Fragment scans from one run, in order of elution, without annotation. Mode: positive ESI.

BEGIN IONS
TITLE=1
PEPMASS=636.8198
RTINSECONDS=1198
180.043 7
211.242 11
227.237 5
241.254 11
267.270 6
269.284 100
270.287 29
271.290 5
285.278 36
286.282 11
365.243 12
383.255 16
384.257 8
493.458 16
495.515 12
496.513 7
593.488 73
594.491 21
595.493 7
622.516 7
END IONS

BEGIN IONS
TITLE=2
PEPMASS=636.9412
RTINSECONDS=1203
211.240 11
241.252 8
267.268 7
269.283 100
270.286 28
285.278 54
286.284 5
365.244 21
383.254 26
384.257 7
493.461 17
494.464 9
495.470 7
495.513 10
496.513 11
593.489 79
594.492 26
595.496 9
596.495 6
END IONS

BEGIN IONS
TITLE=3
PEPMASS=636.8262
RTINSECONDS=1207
211.241 5
227.234 4
241.252 8
269.284 100
270.287 26
285.278 26
286.283 7
365.243 9
383.253 25
493.459 11
494.462 10
495.472 4
495.507 6
593.488 67
594.490 19
595.497 9
634.472 5
END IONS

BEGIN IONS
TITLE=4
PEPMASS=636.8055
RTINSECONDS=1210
173.024 5
211.244 11
269.283 100
270.287 20
285.277 29
286.278 5
365.241 12
383.256 20
493.460 17
494.465 14
495.472 5
495.514 5
593.488 41
594.490 29
595.498 9
606.579 7
633.501 7
END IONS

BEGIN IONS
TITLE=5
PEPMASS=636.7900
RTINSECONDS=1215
180.041 5
211.240 10
269.283 100
270.287 16
285.279 27
286.281 7
365.243 5
383.253 20
384.257 6
493.459 14
494.461 9
495.510 11
496.518 6
593.490 61
594.491 24
595.492 6
633.499 7
END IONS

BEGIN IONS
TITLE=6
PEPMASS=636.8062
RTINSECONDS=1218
173.023 5
180.041 7
211.243 6
242.256 5
269.284 100
270.287 19
285.278 38
286.282 9
365.246 11
383.254 26
493.458 11
494.461 5
495.510 9
593.488 51
594.492 27
595.493 6
633.507 7
634.505 8
END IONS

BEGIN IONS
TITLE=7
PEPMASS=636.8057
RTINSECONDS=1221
211.241 10
212.244 5
269.284 100
270.287 18
285.278 34
286.282 6
365.243 10
383.255 23
493.458 15
494.467 7
495.510 6
496.518 8
593.488 57
594.491 20
595.492 8
END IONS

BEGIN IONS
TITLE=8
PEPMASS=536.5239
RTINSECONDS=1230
207.031 4
221.085 9
223.063 8
281.051 100
282.051 27
283.049 13
284.051 4
299.063 28
300.063 8
326.966 22
327.964 10
328.963 5
341.017 20
342.017 4
343.012 5
344.973 8
346.971 4
415.035 37
416.036 18
417.033 9
503.103 5
504.112 4
END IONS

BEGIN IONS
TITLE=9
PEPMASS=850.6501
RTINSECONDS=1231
221.086 8
223.065 15
266.998 10
281.051 28
283.048 8
297.083 10
341.018 26
342.014 9
355.068 100
356.070 37
357.068 22
359.025 12
371.100 39
372.100 28
373.099 13
415.035 8
429.088 36
430.089 7
445.119 16
446.120 7
447.114 9
577.516 13
END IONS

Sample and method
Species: Sorangium cellulosum
Instrument: maXis 4G
Medium: M medium
Method: auto-MS2
Extract: culture extract
Strain: So ceGT47
Dataset: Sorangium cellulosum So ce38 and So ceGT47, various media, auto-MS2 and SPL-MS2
